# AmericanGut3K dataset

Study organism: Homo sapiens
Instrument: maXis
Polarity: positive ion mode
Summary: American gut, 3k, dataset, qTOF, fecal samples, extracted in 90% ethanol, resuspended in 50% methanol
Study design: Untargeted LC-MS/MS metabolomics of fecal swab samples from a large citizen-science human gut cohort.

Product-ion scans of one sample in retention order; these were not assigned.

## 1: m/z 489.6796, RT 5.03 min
- intense [> 50 %]: 342.1182 / 489.6796
- moderate [10–50 %]: 268.0970 / 316.0855 / 328.1021 / 333.1140 / 334.0974
- faint [≤ 10 %]: 184.1122 / 212.1072 / 269.1004 / 298.0757 / 314.0870 / 343.1220 / 388.1058

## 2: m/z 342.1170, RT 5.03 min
- intense [> 50 %]: 268.0966 / 342.1178
- moderate [10–50 %]: 184.1113 / 212.1082 / 269.0988 / 314.0902 / 328.1064 / 333.1125
- faint [≤ 10 %]: 286.1077 / 298.0668 / 316.0861 / 332.0617 / 334.0936 / 340.1057

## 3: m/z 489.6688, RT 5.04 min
- intense [> 50 %]: 268.0972 / 342.1184
- moderate [10–50 %]: 184.1119 / 212.1072 / 269.0997 / 298.0757 / 314.0862 / 316.0860 / 328.1026 / 333.1140 / 334.0967 / 343.1232
- faint [≤ 10 %]: 319.0972 / 388.1062

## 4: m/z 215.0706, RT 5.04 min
- intense [> 50 %]: 184.1137 / 215.0715
- moderate [10–50 %]: 113.9645 / 116.9750 / 133.9785 / 137.0979 / 174.1736 / 181.0502 / 199.0554 / 200.0379 / 204.0655 / 212.1053
- faint [≤ 10 %]: 185.1189 / 206.0639

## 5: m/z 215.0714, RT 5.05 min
- intense [> 50 %]: 215.0741
- moderate [10–50 %]: 123.0704 / 154.0691 / 166.0697 / 174.9490 / 182.0983 / 184.1130 / 185.1181 / 191.0387 / 198.0324 / 204.0601 / 212.1064 / 212.9379
- faint [≤ 10 %]: 213.1074

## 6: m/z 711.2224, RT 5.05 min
- intense [> 50 %]: 416.1002 / 711.2227
- moderate [10–50 %]: 298.0723 / 316.0777 / 334.0963 / 336.1190 / 337.1237 / 398.0910 / 399.0940 / 417.1064
- faint [≤ 10 %]: 280.0585 / 346.0894 / 388.0714 / 398.0495

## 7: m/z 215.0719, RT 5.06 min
- intense [> 50 %]: 215.0743
- moderate [10–50 %]: 114.9630 / 151.9419 / 156.0819 / 160.0076 / 184.1121 / 204.1167 / 206.2196 / 212.1050 / 213.0741
- faint [≤ 10 %]: 170.9655 / 185.1144 / 203.9507 / 209.0809

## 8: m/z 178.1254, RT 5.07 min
- intense [> 50 %]: 178.1232
- moderate [10–50 %]: 119.0486 / 120.0486
- faint [≤ 10 %]: 74.9303 / 91.0510 / 137.9636 / 154.8915 / 161.1071 / 172.9534

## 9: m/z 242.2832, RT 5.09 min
- intense [> 50 %]: 242.2850
- moderate [10–50 %]: 151.1514
- faint [≤ 10 %]: 77.0037 / 101.0957 / 123.1133 / 124.0197 / 141.1268 / 149.0079 / 168.0810 / 184.1139 / 186.9357 / 218.0854 / 224.1774

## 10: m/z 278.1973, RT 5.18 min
- intense [> 50 %]: 117.0699 / 179.0895 / 192.0827 / 212.0840 / 231.9384 / 233.1351 / 264.9302
- moderate [10–50 %]: 91.0512 / 156.0839 / 157.0902 / 183.0178 / 191.0853 / 205.1085 / 218.1140

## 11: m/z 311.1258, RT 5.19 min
- intense [> 50 %]: 268.0978
- moderate [10–50 %]: 184.1120 / 212.1069 / 286.1065
- faint [≤ 10 %]: 119.0881 / 126.1026 / 191.0873 / 196.1186 / 229.0732 / 240.0947 / 266.0808 / 268.0704 / 273.9548 / 275.2014

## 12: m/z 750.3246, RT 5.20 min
- intense [> 50 %]: 336.1216
- moderate [10–50 %]: 337.1302 / 437.1968
- faint [≤ 10 %]: 179.0172 / 278.2435 / 309.0998 / 335.0363 / 339.8852 / 357.1403 / 389.3007 / 438.2109 / 581.5493 / 621.1401 / 747.8981

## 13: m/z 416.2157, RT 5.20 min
- intense [> 50 %]: 119.0863
- moderate [10–50 %]: 120.0903 / 135.0798
- faint [≤ 10 %]: 83.0209 / 108.0880 / 129.0509 / 133.0658 / 136.0795 / 137.0982 / 145.1032 / 173.0960 / 262.9830 / 281.1348 / 296.0488

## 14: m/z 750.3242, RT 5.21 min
- intense [> 50 %]: 336.1206 / 437.1946
- moderate [10–50 %]: 337.1252 / 438.2005
- faint [≤ 10 %]: 177.0214 / 237.0100 / 243.0401 / 309.9969 / 336.8200 / 338.1164 / 437.0359 / 583.4910 / 611.2587 / 678.5162

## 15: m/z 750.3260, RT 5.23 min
- intense [> 50 %]: 336.1202
- moderate [10–50 %]: 309.0266 / 337.1257 / 437.1899
- faint [≤ 10 %]: 125.0314 / 199.0496 / 218.1294 / 241.0639 / 283.9260 / 299.9612 / 336.0849 / 413.7352 / 693.8077 / 748.3052

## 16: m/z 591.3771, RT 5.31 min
- intense [> 50 %]: 591.3730
- faint [≤ 10 %]: 140.0845 / 152.0812 / 186.9222 / 212.1647 / 278.1862 / 279.1884 / 291.0595 / 462.1673 / 471.9161 / 505.3872 / 522.2508 / 542.0620 / 543.1310

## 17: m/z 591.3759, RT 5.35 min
- intense [> 50 %]: 591.3724
- moderate [10–50 %]: 278.1926
- faint [≤ 10 %]: 154.9858 / 159.0675 / 170.0813 / 336.1195 / 405.1464 / 419.1676 / 479.9718 / 522.9674 / 530.0306 / 545.3347 / 552.0201 / 571.8849

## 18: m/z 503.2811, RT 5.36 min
- intense [> 50 %]: 503.2816
- moderate [10–50 %]: 457.2762
- faint [≤ 10 %]: 101.0694 / 131.0733 / 189.0727 / 343.1707 / 349.2033 / 368.9030 / 399.0843 / 401.1079 / 415.2212 / 427.1140 / 435.3360 / 468.2866

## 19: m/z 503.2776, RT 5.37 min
- intense [> 50 %]: 503.2802
- moderate [10–50 %]: 381.2566
- faint [≤ 10 %]: 87.0443 / 99.9917 / 103.0486 / 166.0885 / 216.0221 / 300.0013 / 322.2064 / 337.9262 / 381.1917 / 404.9221 / 458.1620 / 465.1667

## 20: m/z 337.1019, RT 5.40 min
- intense [> 50 %]: 159.0473 / 201.0247 / 335.1586 / 335.2284
- moderate [10–50 %]: 177.0187 / 194.9319 / 212.0936 / 269.0305 / 289.1455 / 308.1999 / 313.2066 / 330.8787 / 330.9911

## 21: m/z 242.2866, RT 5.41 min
- intense [> 50 %]: 242.2837
- moderate [10–50 %]: 226.2195
- faint [≤ 10 %]: 101.0605 / 148.1153 / 204.0547 / 209.0251 / 226.1378

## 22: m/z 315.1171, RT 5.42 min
- intense [> 50 %]: 268.0966
- moderate [10–50 %]: 149.0580 / 184.1125 / 212.1058 / 269.1008
- faint [≤ 10 %]: 105.0346 / 150.0613 / 168.0911 / 234.1025 / 263.0664 / 266.7894 / 281.9057 / 286.1131 / 297.1556

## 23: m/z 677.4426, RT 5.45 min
- intense [> 50 %]: 677.4515
- moderate [10–50 %]: 400.9887 / 657.2776
- faint [≤ 10 %]: 141.1281 / 275.1854 / 286.1119 / 288.0193 / 308.0327 / 385.1869 / 457.1093 / 487.2401 / 634.0352 / 653.0463 / 657.4703

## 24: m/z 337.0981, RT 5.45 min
- intense [> 50 %]: 84.9591 / 145.0551 / 150.0574 / 151.1003 / 193.0676 / 278.1722
- moderate [10–50 %]: 125.0336 / 179.0970 / 294.8235 / 317.1227

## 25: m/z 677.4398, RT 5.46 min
- intense [> 50 %]: 677.4416
- moderate [10–50 %]: 246.1521 / 248.9158 / 300.9518 / 633.0657
- faint [≤ 10 %]: 195.0373 / 468.9949 / 479.1419 / 559.1505 / 606.9390 / 621.0110 / 640.2162 / 640.7316 / 674.4982

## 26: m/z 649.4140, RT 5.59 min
- intense [> 50 %]: 649.4130
- moderate [10–50 %]: 373.2234 / 603.4026 / 603.4468
- faint [≤ 10 %]: 133.0881 / 257.1360 / 269.9386 / 336.1321 / 339.2514 / 503.3165 / 510.0231 / 530.9269 / 551.7932 / 609.0811

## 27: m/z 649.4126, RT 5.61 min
- intense [> 50 %]: 649.4075
- faint [≤ 10 %]: 98.9844 / 173.0224 / 174.1357 / 189.0467 / 243.1501 / 259.1295 / 261.1671 / 336.1711 / 355.2325 / 497.2855 / 550.0079 / 616.0023 / 617.2900

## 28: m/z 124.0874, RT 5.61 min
- intense [> 50 %]: 124.0863
- faint [≤ 10 %]: 90.9472

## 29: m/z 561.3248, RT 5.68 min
- intense [> 50 %]: 258.0094 / 298.8809 / 366.7303 / 387.1028 / 387.2416 / 401.2096 / 411.2728 / 431.2041 / 484.3568 / 503.0898 / 515.3175 / 519.0533 / 541.0916 / 558.3945

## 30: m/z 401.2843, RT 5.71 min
- intense [> 50 %]: 401.2820
- moderate [10–50 %]: 243.9398 / 367.8530 / 399.2752
- faint [≤ 10 %]: 149.9893 / 247.9341 / 252.9303 / 257.9736 / 265.9376 / 311.2056 / 361.1008 / 370.0552
